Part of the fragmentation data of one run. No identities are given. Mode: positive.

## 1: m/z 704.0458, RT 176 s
**above 30% of base peak** 644.013
**10-30%** 645.020
**below 10%** 185.942 517.817 622.031 643.877

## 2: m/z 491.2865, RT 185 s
**above 30% of base peak** 136.077 229.156
**10-30%** 235.145
**below 10%** 137.075 147.078 169.133 177.025 183.145 190.120 230.158 331.238 405.826

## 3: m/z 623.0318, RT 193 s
**above 30% of base peak** 477.989 540.005 558.017 623.032
**10-30%** 331.954 393.971 413.977 415.973 455.988 475.993 541.010
**below 10%** 289.943 329.958 333.949 351.962 353.957 373.965 395.965 457.982 478.990

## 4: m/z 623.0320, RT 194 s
**above 30% of base peak** 477.990 540.006 558.016 623.031
**10-30%** 331.953 393.971 413.976 415.973 455.987 475.993 541.009
**below 10%** 125.992 287.948 289.943 291.939 329.958 351.961 353.956 395.966 457.981 478.990 559.020

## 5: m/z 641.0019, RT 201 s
**above 30% of base peak** 602.027
**10-30%** 603.025 641.002
**below 10%** 278.053 310.954 393.969 456.992 624.282

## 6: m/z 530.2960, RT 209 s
**above 30% of base peak** 155.082 229.156
**10-30%** 127.088 230.159
**below 10%** 98.988 120.085 123.081 183.147 207.048 217.141 218.134 256.142 274.161 284.139 295.182 359.251 361.666 371.203 376.221 398.208 408.151 421.780

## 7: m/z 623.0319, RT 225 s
**above 30% of base peak** 311.081 477.988 540.006 558.017 623.032
**10-30%** 156.011 156.077 312.084 393.970 415.973 455.988 475.993 541.009
**below 10%** 245.104 269.936 289.943 313.079 331.954 351.961 413.977 457.983 559.022

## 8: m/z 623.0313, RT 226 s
**above 30% of base peak** 477.988 540.006 558.015 623.032
**10-30%** 331.954 393.970 413.977 415.971 455.988 475.993
**below 10%** 289.943 351.959 353.953 395.967 457.983 478.988 541.007

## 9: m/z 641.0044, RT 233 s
**above 30% of base peak** 602.021 603.059 640.999
**10-30%** 107.034 428.881 515.737 517.989 538.025 603.024 622.037

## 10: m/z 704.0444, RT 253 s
**above 30% of base peak** 644.011
**10-30%** 645.015
**below 10%** 338.022 351.115 436.940 444.856 493.000 622.041 645.970

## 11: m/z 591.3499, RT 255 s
**above 30% of base peak** 278.191
**10-30%** 233.133 279.194
**below 10%** 105.070 117.071 191.086 234.136 280.196

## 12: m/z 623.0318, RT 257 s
**above 30% of base peak** 477.988 540.006 623.032
**10-30%** 393.971 413.976 415.972 455.987 475.994 541.009 558.016
**below 10%** 289.943 290.927 331.955 351.960 353.953 373.965 457.983 478.987

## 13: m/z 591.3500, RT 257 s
**above 30% of base peak** 278.190
**10-30%** 233.133 279.195
**below 10%** 105.071 117.070 191.086 205.104 218.108 234.137 280.198

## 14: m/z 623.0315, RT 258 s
**above 30% of base peak** 477.989 540.006 558.016 623.032
**10-30%** 393.971 413.977 415.973 455.987 475.994 541.008
**below 10%** 269.939 287.947 289.942 290.928 291.938 331.954 351.961 353.956 373.966 457.984 478.988 559.019

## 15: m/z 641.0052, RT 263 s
**above 30% of base peak** 602.020
**10-30%** 522.861 582.036 583.023
**below 10%** 123.045 244.148 418.959 419.046 540.013 603.024

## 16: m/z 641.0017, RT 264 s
**above 30% of base peak** 602.025
**10-30%** 331.219 539.987 603.022 640.999
**below 10%** 162.985 392.171 557.237 604.018

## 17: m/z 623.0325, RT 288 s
**above 30% of base peak** 477.990 540.006 623.032
**10-30%** 331.953 393.971 413.975 415.972 455.988 475.993 541.009 558.016
**below 10%** 269.937 289.944 291.938 351.958 353.957 395.965 457.984 478.986 559.020

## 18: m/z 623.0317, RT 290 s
**above 30% of base peak** 477.991 540.007 558.019 623.033
**10-30%** 331.955 393.972 413.976 415.974 455.988 475.994 541.009
**below 10%** 269.937 287.949 289.944 291.938 311.948 351.959 353.957 373.966 457.985 478.990 559.019

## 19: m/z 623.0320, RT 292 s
**above 30% of base peak** 322.105
**10-30%** 323.108 540.006 623.032
**below 10%** 289.943 324.110 331.955 351.959 393.972 413.977 415.972 455.986 475.993 477.990 541.011 558.016

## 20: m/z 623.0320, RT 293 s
**above 30% of base peak** 477.989 540.006 558.016 623.032
**10-30%** 322.105 331.954 393.971 413.976 415.974 455.987 475.993 541.007
**below 10%** 287.948 289.943 323.109 351.961 353.956 373.965 395.968 457.984 478.988 559.021

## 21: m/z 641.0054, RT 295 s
**above 30% of base peak** 602.029 622.034
**10-30%** 133.084 151.984 517.053 582.029

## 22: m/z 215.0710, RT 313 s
**above 30% of base peak** 113.964 131.974 184.113 212.107
**10-30%** 149.985 156.081 185.117 213.110
**below 10%** 97.971 103.006 112.968 116.973 129.994 130.978 132.972 139.031 142.065 160.002 168.084 182.097 196.112 211.099

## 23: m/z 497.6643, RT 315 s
**above 30% of base peak** 268.097 286.109 341.100 370.074 386.068
**10-30%** 269.100 371.074 387.069
**below 10%** 270.104 287.114 327.079 332.062 336.114 340.099 342.106 358.034 368.078 384.080 388.069 406.073 414.102 415.111

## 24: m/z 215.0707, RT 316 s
**above 30% of base peak** 131.973 149.940 151.938 169.952 212.106
**10-30%** 103.010 113.962 121.018 131.927 132.977 133.926 135.072 139.030 150.943 157.934 167.950 172.954 184.113 185.115 190.047 213.113 213.144

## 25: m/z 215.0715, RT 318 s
**above 30% of base peak** 131.929 149.941 167.951 212.105
**10-30%** 113.966 119.000 126.925 133.929 150.941 151.941 152.102 169.955 170.954 175.942 184.113 213.078 213.113

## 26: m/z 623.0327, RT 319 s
**above 30% of base peak** 477.990 540.006 558.017 623.032
**10-30%** 331.954 393.971 413.977 415.973 455.988 475.994 541.008
**below 10%** 269.938 289.945 291.939 333.951 351.959 352.948 353.956 373.965 457.984 478.988 559.020

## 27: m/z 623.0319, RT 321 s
**above 30% of base peak** 477.989 540.006 558.017 623.032
**10-30%** 331.954 393.972 413.978 415.972 455.988 475.994 541.009
**below 10%** 269.938 289.944 291.940 329.959 351.960 353.956 373.965 395.968 457.982 478.989 559.019

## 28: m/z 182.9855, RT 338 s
**above 30% of base peak** 131.974
**10-30%** 97.970 113.966 116.973 141.960 154.959 159.969
**below 10%** 112.105 115.965 115.984 120.901 126.968 132.960 136.955 149.980 155.032 155.976

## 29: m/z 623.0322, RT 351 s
**above 30% of base peak** 477.990 540.007 558.017 623.033
**10-30%** 331.954 393.973 413.979 415.972 455.988 475.995 541.009
**below 10%** 287.948 289.944 290.927 329.958 333.950 351.962 353.957 395.967 457.982 478.990 559.019

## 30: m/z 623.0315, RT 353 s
**above 30% of base peak** 477.990 540.006 558.017 623.033
**10-30%** 331.954 393.970 413.976 415.973 455.987 475.994 541.010
**below 10%** 269.936 287.948 289.943 290.927 329.957 351.960 353.956 373.967 395.967 457.985 559.019

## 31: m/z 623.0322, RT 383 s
**above 30% of base peak** 477.989 540.006 623.032
**10-30%** 331.954 393.972 413.978 415.974 455.987 475.994 541.011 558.018
**below 10%** 269.936 289.943 290.928 291.939 329.959 351.959 353.956 373.963 457.984 478.987 559.019

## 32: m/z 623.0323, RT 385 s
**above 30% of base peak** 477.990 540.006 558.017 623.031
**10-30%** 331.955 393.970 413.976 415.973 455.989 475.994 541.006
**below 10%** 269.938 289.944 290.929 333.948 351.960 353.957 373.962 395.966 457.981 478.987 559.018

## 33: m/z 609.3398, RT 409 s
**above 30% of base peak** 609.338
**below 10%** 607.320

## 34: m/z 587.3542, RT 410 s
**above 30% of base peak** 177.127
**10-30%** 178.132 207.102 219.140 263.170
**below 10%** 121.070 162.097 163.082 164.080 170.988 208.104 223.014 264.176 269.018 286.861 419.718

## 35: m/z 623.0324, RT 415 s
**above 30% of base peak** 477.989 540.006 558.017 623.033
**10-30%** 331.954 393.971 413.978 415.971 455.988 475.994 541.011
**below 10%** 269.937 287.948 289.943 290.930 291.938 351.960 353.956 395.969 411.980 457.983 559.019

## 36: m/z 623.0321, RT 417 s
**above 30% of base peak** 477.990 540.006 558.017 623.032
**10-30%** 331.954 393.972 413.975 415.971 455.988 475.993 541.012
**below 10%** 287.948 289.945 290.927 291.939 333.951 351.960 373.965 395.965 457.983 478.988 559.021

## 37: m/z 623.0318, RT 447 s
**above 30% of base peak** 477.990 540.007 558.017 623.032
**10-30%** 331.954 393.970 413.978 415.973 455.987 475.994 541.009
**below 10%** 245.937 269.937 289.944 329.958 333.950 351.958 353.956 457.983 478.988 559.019

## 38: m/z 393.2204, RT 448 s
**above 30% of base peak** 327.161 329.178 347.189 365.200
**10-30%** 165.037 174.992 189.013 307.135 309.153 311.167 325.144 326.155 328.165 348.194
**below 10%** 149.019 160.993 283.095 305.117 308.140 330.171 346.198 366.208

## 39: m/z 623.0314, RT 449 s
**above 30% of base peak** 477.989 540.006 558.017 623.033
**10-30%** 331.954 393.971 413.976 415.972 455.988 475.993 541.009
**below 10%** 269.937 287.947 289.942 329.959 351.961 353.956 373.964 395.967 457.983 478.990

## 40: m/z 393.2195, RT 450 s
**above 30% of base peak** 327.162 329.179 347.187
**10-30%** 307.136 309.148 311.162 325.143 328.165 346.193 348.191 365.201
**below 10%** 116.975 177.001 189.006 193.066 215.039 257.092 267.085 297.107 305.118 330.183 366.207

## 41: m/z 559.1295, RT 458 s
**above 30% of base peak** 559.132
**10-30%** 223.063 224.058 285.010 301.065 357.072 358.071
**below 10%** 226.056 227.040 256.263 287.016 288.008 299.060 300.062 356.074 360.027 390.955

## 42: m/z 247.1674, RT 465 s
**above 30% of base peak** 124.087
**10-30%** 148.086 164.984
**below 10%** 107.061 123.100 132.924 149.098 187.999 193.067

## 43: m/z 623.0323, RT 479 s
**above 30% of base peak** 477.990 540.006 558.018 623.032
**10-30%** 331.955 393.971 413.977 415.973 455.986 475.993 541.007
**below 10%** 269.937 287.949 289.944 290.929 291.941 329.958 351.960 353.956 373.965 457.984 478.992

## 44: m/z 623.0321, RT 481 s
**above 30% of base peak** 477.989 540.006 558.017 623.032
**10-30%** 331.952 393.971 413.978 415.971 455.987 475.993 541.008
**below 10%** 269.937 287.946 289.941 290.926 291.939 351.959 353.956 395.966 457.984 478.985 559.019

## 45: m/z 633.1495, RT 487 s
**above 30% of base peak** 633.149
**10-30%** 223.063 300.060 301.058 355.069 357.073
**below 10%** 133.970 224.069 225.047 225.067 226.042 286.007 299.056 303.027 356.064 358.071 360.031 361.025 371.104 373.095 374.095 375.081

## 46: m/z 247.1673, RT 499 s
**above 30% of base peak** 124.087 148.087
**10-30%** 107.063
**below 10%** 123.095 125.083 163.099 165.111 172.081 191.973 197.969 206.139

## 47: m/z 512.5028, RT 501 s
**above 30% of base peak** 256.270 283.263 512.501
**10-30%** 102.094 138.051 215.938 255.244 257.265 274.265 284.273 330.246 344.147 509.591
**below 10%** 134.111 228.230 261.138 317.833

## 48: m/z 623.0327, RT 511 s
**above 30% of base peak** 477.989 540.006 558.017 623.032
**10-30%** 331.954 393.970 413.977 415.974 455.987 475.993 541.009
**below 10%** 269.938 289.943 291.939 329.960 333.951 351.959 353.956 395.966 457.985 478.986 559.017

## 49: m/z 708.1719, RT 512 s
**above 30% of base peak** 708.168
**10-30%** 223.065 355.070 357.066 358.070 361.026
**below 10%** 126.051 225.038 225.060 261.114 285.009 286.999 301.060 302.056 303.051 305.014 356.062 360.033 373.081 374.102 448.121 687.071

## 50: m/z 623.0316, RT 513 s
**above 30% of base peak** 477.988 540.006 558.017 623.032
**10-30%** 331.954 393.971 413.975 415.972 455.988 475.993 541.010
**below 10%** 204.973 269.935 289.943 290.926 311.946 329.960 333.949 351.960 353.956 457.984 478.989

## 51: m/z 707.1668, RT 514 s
**above 30% of base peak** 707.169
**10-30%** 223.065 286.009 301.059 355.064 357.065 359.027 361.028
**below 10%** 167.061 209.031 225.045 287.018 299.054 300.060 303.016 356.071 360.033 375.076 411.214 441.310 567.472 705.502

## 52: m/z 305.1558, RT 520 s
**above 30% of base peak** 305.157
**10-30%** 212.238
**below 10%** 187.103 303.134

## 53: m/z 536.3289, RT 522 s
**above 30% of base peak** 253.043 282.280 309.108 365.168
**10-30%** 281.293 299.305
**below 10%** 109.066 151.146 223.068 256.267 257.104 271.060 273.795 283.029 284.282 310.110 310.313 366.175 381.805 421.225 499.274 533.371

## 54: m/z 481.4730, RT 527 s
**above 30% of base peak** 226.219 227.222 282.281
**10-30%** 198.187 225.234 243.241 281.291 283.280
**below 10%** 195.061 228.219 247.100 254.041 254.247 269.167 289.187 299.308 478.387

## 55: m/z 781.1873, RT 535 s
**above 30% of base peak** 781.188
**10-30%** 223.063 225.049 285.013 299.063 300.064 355.070 356.068 357.070 359.036 361.022 373.085
**below 10%** 168.060 226.044 227.040 301.073 358.073 360.028 372.101 374.098 375.086 432.089

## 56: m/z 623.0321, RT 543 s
**above 30% of base peak** 477.988 540.006 558.017 623.031
**10-30%** 331.953 393.970 413.977 415.973 455.988 475.993 541.008
**below 10%** 287.949 289.943 329.955 333.950 351.961 353.958 373.966 395.967 457.984 478.991 559.021

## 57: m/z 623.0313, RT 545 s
**above 30% of base peak** 477.990 540.007 558.017 623.032
**10-30%** 331.954 393.971 413.976 415.974 455.989 475.992 541.011
**below 10%** 287.946 289.944 291.939 351.959 353.955 395.971 457.986

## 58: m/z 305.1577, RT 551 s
**above 30% of base peak** 305.156
**10-30%** 212.235
**below 10%** 203.098 247.128

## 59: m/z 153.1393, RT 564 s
**above 30% of base peak** 153.139
**10-30%** 111.090 125.109
**below 10%** 96.084 97.079 98.085 109.075 110.073 124.100 126.113 138.115

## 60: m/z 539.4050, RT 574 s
**above 30% of base peak** 256.264 282.280
**10-30%** 283.263 284.293 311.297 536.603 537.606 539.413
**below 10%** 132.987 136.062 231.095 274.275 281.296 285.297 300.309 336.123 537.340 537.529

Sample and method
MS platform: maXis
Run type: pooled QC
Method: positive ESI, C18, maXis qTOF
Data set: BileAcid - AnimalExtracts 88 positive
Accession: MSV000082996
